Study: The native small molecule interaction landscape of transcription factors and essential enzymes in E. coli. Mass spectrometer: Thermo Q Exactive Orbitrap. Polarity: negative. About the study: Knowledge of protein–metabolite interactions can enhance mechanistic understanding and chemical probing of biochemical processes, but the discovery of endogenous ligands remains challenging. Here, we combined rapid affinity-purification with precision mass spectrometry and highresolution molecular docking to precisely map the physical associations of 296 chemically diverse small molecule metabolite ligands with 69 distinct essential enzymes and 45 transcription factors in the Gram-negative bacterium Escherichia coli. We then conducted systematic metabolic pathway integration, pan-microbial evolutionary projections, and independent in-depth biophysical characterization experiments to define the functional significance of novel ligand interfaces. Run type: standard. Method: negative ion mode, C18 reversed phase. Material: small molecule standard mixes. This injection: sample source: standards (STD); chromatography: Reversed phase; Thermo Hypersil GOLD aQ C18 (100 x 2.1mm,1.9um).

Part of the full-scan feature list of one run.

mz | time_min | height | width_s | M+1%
223.028 | 5.82 | 9.0e4 | 5 | -
394.103 | 5.85 | 8.8e4 | 6 | 58
239.201 | 5.87 | 7.4e4 | 29 | -
242.943 | 5.89 | 4.0e5 | 111 | -
367.321 | 5.96 | 8.4e4 | 16 | 23
227.201 | 5.98 | 5.9e6 | 8 | 15
357.159 | 5.98 | 2.3e5 | 8 | 18
467.374 | 5.98 | 1.5e5 | 17 | 32
425.147 | 5.98 | 1.0e5 | 8 | -
285.160 | 5.98 | 8.6e4 | 10 | -
295.189 | 5.99 | 3.9e5 | 10 | 18
387.275 | 6.01 | 7.5e4 | 65 | 28
381.337 | 6.08 | 1.0e6 | 12 | 27
383.353 | 6.08 | 8.2e4 | 13 | 36
449.326 | 6.10 | 8.6e4 | 15 | 29
301.217 | 6.12 | 1.4e5 | 9 | 19
455.374 | 6.12 | 1.4e5 | 15 | 28
253.217 | 6.14 | 7.7e5 | 11 | 18
437.363 | 6.14 | 9.2e4 | 20 | 35
375.276 | 6.14 | 9.1e4 | 5 | -
451.379 | 6.24 | 1.7e5 | 13 | 31
397.369 | 6.24 | 8.5e4 | 13 | -
241.217 | 6.26 | 3.1e6 | 10 | 17
310.931 | 6.26 | 1.7e5 | 75 | -
457.317 | 6.26 | 8.0e4 | 18 | -
309.205 | 6.28 | 2.3e5 | 10 | 24
279.233 | 6.30 | 7.1e5 | 11 | 21
395.353 | 6.30 | 2.8e5 | 15 | 31
428.236 | 6.30 | 1.0e5 | 127 | -
433.332 | 6.30 | 6.8e4 | 6 | -
378.918 | 6.42 | 1.5e5 | 60 | -
456.236 | 6.42 | 9.0e4 | 35 | -
267.233 | 6.44 | 2.7e5 | 11 | 20
509.420 | 6.44 | 1.8e5 | 18 | 34
465.394 | 6.44 | 6.6e4 | 20 | -
453.271 | 6.45 | 1.8e5 | 73 | -
385.296 | 6.51 | 1.0e5 | 53 | -
351.220 | 6.52 | 1.9e5 | 9 | -
341.269 | 6.52 | 1.8e5 | 15 | 23
443.148 | 6.52 | 9.8e4 | 11 | -
425.400 | 6.52 | 9.4e4 | 15 | 43
363.212 | 6.52 | 8.6e4 | 12 | -
586.530 | 6.52 | 7.6e4 | 10 | -
511.136 | 6.52 | 7.2e4 | 12 | -
657.138 | 6.52 | 7.0e4 | 13 | -
361.257 | 6.52 | 6.6e4 | 10 | -
255.232 | 6.54 | 9.8e7 | 9 | 17
323.220 | 6.54 | 6.3e6 | 10 | 20
385.190 | 6.54 | 1.0e6 | 9 | 20
391.207 | 6.54 | 9.9e5 | 11 | 18
533.454 | 6.54 | 7.2e5 | 7 | 34
453.177 | 6.54 | 5.5e5 | 11 | 18
521.164 | 6.54 | 2.9e5 | 12 | 27
270.111 | 6.54 | 2.9e5 | 9 | -
340.211 | 6.54 | 2.2e5 | 11 | -
365.236 | 6.54 | 1.7e5 | 10 | -
589.152 | 6.54 | 1.6e5 | 10 | -
669.429 | 6.54 | 1.4e5 | 6 | -
517.153 | 6.54 | 1.4e5 | 14 | -
355.158 | 6.54 | 1.2e5 | 8 | -
591.412 | 6.54 | 1.2e5 | 6 | -
663.412 | 6.54 | 1.1e5 | 5 | -
409.164 | 6.54 | 1.1e5 | 11 | -
355.321 | 6.54 | 9.3e4 | 30 | -
661.525 | 6.54 | 8.9e4 | 12 | 52
387.217 | 6.54 | 8.6e4 | 5 | -
675.540 | 6.54 | 8.6e4 | 14 | 67
374.131 | 6.54 | 8.0e4 | 8 | -
451.162 | 6.54 | 7.9e4 | 8 | -
431.200 | 6.54 | 7.9e4 | 15 | -
495.405 | 6.54 | 7.2e4 | 52 | -
313.191 | 6.56 | 1.5e6 | 10 | 16
459.194 | 6.56 | 6.2e5 | 14 | 21
369.212 | 6.56 | 3.7e5 | 9 | 26
601.442 | 6.56 | 2.8e5 | 8 | 44
527.181 | 6.56 | 2.7e5 | 14 | 26
381.178 | 6.56 | 2.4e5 | 12 | 18
449.166 | 6.56 | 2.2e5 | 10 | -
437.200 | 6.56 | 2.0e5 | 11 | -
595.423 | 6.56 | 1.4e5 | 7 | 30
375.161 | 6.56 | 1.4e5 | 11 | -
499.363 | 6.56 | 1.2e5 | 11 | -
409.368 | 6.56 | 1.1e5 | 15 | -
627.555 | 6.56 | 9.6e4 | 9 | -
499.186 | 6.56 | 8.4e4 | 16 | -
423.384 | 6.57 | 1.4e6 | 13 | 31
297.279 | 6.57 | 5.8e5 | 14 | 21
497.420 | 6.57 | 1.8e5 | 16 | 28
585.527 | 6.57 | 1.3e5 | 12 | -
457.257 | 6.57 | 1.1e5 | 29 | -
309.241 | 6.57 | 9.9e4 | 13 | -
585.140 | 6.57 | 7.5e4 | 10 | -
595.169 | 6.59 | 1.2e5 | 19 | -
255.344 | 6.60 | 1.1e5 | 14 | -
407.265 | 6.62 | 1.5e5 | 59 | -
479.409 | 6.62 | 1.1e5 | 13 | -
407.292 | 6.62 | 1.1e5 | 48 | -
427.172 | 6.62 | 7.6e4 | 18 | -
365.264 | 6.62 | 6.6e4 | 48 | -
281.248 | 6.64 | 8.8e6 | 10 | 19
403.306 | 6.64 | 2.0e5 | 6 | 26
385.314 | 6.64 | 1.7e5 | 52 | -
417.224 | 6.64 | 8.7e4 | 13 | -
411.205 | 6.64 | 7.6e4 | 11 | -
559.470 | 6.64 | 6.9e4 | 5 | -
349.235 | 6.65 | 4.9e5 | 11 | 23
391.288 | 6.65 | 8.7e4 | 34 | -
367.321 | 6.65 | 8.1e4 | 26 | -
494.429 | 6.65 | 7.1e4 | 13 | -
422.283 | 6.69 | 6.6e4 | 45 | -
459.326 | 6.71 | 3.6e5 | 7 | 33
439.415 | 6.71 | 1.1e5 | 13 | 29
415.322 | 6.71 | 1.0e5 | 20 | -
493.425 | 6.72 | 2.0e5 | 13 | -
467.286 | 6.74 | 4.3e5 | 39 | 30
421.281 | 6.74 | 2.7e5 | 39 | -
495.442 | 6.74 | 9.9e4 | 22 | -
511.436 | 6.74 | 7.2e4 | 22 | -
437.399 | 6.76 | 3.3e5 | 14 | 33
416.324 | 6.76 | 1.0e5 | 52 | -
417.320 | 6.77 | 3.4e5 | 58 | 25
269.248 | 6.79 | 2.4e6 | 14 | 18
337.236 | 6.81 | 1.7e5 | 14 | -
439.378 | 6.81 | 1.2e5 | 32 | -
222.976 | 6.82 | 1.0e5 | 136 | -
551.467 | 6.84 | 1.7e5 | 21 | 38
355.285 | 6.91 | 1.2e5 | 70 | -
325.311 | 6.94 | 5.7e5 | 15 | 24
295.263 | 6.94 | 1.6e5 | 14 | 26
467.446 | 6.94 | 1.0e5 | 13 | -
375.293 | 6.98 | 1.0e6 | 54 | 22
331.284 | 6.98 | 9.6e4 | 61 | -
451.291 | 6.99 | 8.5e5 | 52 | -
369.300 | 6.99 | 2.5e5 | 21 | 26
399.329 | 6.99 | 1.9e5 | 48 | 30
523.472 | 6.99 | 1.0e5 | 25 | -
465.430 | 7.01 | 1.4e6 | 13 | 33
329.288 | 7.01 | 3.1e5 | 50 | -
539.467 | 7.01 | 1.8e5 | 17 | 35
379.251 | 7.01 | 7.6e4 | 10 | -
463.415 | 7.01 | 7.3e4 | 14 | -
443.261 | 7.01 | 6.7e4 | 62 | -
413.221 | 7.03 | 2.1e5 | 10 | -
397.244 | 7.03 | 1.5e5 | 11 | 29
337.272 | 7.03 | 1.4e5 | 13 | -
613.559 | 7.03 | 1.3e5 | 11 | 57
521.456 | 7.03 | 1.1e5 | 22 | 37
549.196 | 7.03 | 1.0e5 | 7 | -
433.316 | 7.03 | 9.5e4 | 37 | -
725.491 | 7.03 | 9.2e4 | 7 | -
561.485 | 7.03 | 9.1e4 | 8 | -
383.189 | 7.03 | 8.9e4 | 10 | -
681.159 | 7.03 | 6.6e4 | 16 | -
283.264 | 7.04 | 8.9e7 | 12 | 19
351.251 | 7.04 | 5.3e6 | 11 | 21
419.238 | 7.04 | 1.2e6 | 12 | 23
341.222 | 7.04 | 1.1e6 | 11 | 23
487.225 | 7.04 | 7.2e5 | 13 | 25
201.890 | 7.04 | 4.0e5 | 12 | -
409.209 | 7.04 | 3.2e5 | 11 | 21
589.517 | 7.04 | 3.0e5 | 7 | 37
477.197 | 7.04 | 2.6e5 | 12 | 22
452.293 | 7.04 | 2.5e5 | 43 | -
703.572 | 7.04 | 2.1e5 | 14 | 50
545.184 | 7.04 | 2.1e5 | 15 | 22
623.200 | 7.04 | 2.0e5 | 17 | 27
459.232 | 7.04 | 1.4e5 | 12 | -
481.208 | 7.04 | 1.4e5 | 10 | -
689.556 | 7.04 | 1.3e5 | 12 | -
657.504 | 7.04 | 1.3e5 | 7 | 45
453.394 | 7.04 | 9.0e4 | 45 | -
200.095 | 7.04 | 7.5e4 | 10 | -
223.028 | 7.04 | 6.7e4 | 8 | -
555.213 | 7.06 | 4.4e5 | 15 | 28
368.241 | 7.06 | 2.3e5 | 11 | -
535.472 | 7.06 | 2.2e5 | 14 | 31
451.266 | 7.06 | 1.5e5 | 11 | -
391.243 | 7.06 | 1.2e5 | 10 | -
527.218 | 7.06 | 1.1e5 | 14 | -
186.973 | 7.06 | 8.1e4 | 210 | -
595.205 | 7.06 | 7.5e4 | 19 | -
415.249 | 7.06 | 6.7e4 | 12 | -
399.180 | 7.06 | 6.7e4 | 13 | -
339.326 | 7.08 | 6.3e5 | 15 | -
283.142 | 7.08 | 1.5e5 | 7 | -
393.267 | 7.08 | 1.4e5 | 10 | -
467.410 | 7.08 | 1.3e5 | 17 | -
691.188 | 7.08 | 1.0e5 | 16 | -
441.262 | 7.08 | 1.0e5 | 52 | -
449.202 | 7.08 | 8.8e4 | 11 | -
329.270 | 7.08 | 7.3e4 | 16 | -
525.309 | 7.08 | 6.9e4 | 35 | -
463.308 | 7.08 | 6.9e4 | 61 | -
405.285 | 7.08 | 6.9e4 | 56 | -
283.387 | 7.09 | 1.9e5 | 16 | -
455.278 | 7.09 | 1.5e5 | 40 | 42
353.257 | 7.09 | 1.3e5 | 12 | -
481.462 | 7.09 | 1.2e5 | 13 | -
427.233 | 7.11 | 3.6e5 | 115 | -
309.279 | 7.11 | 1.6e5 | 11 | -
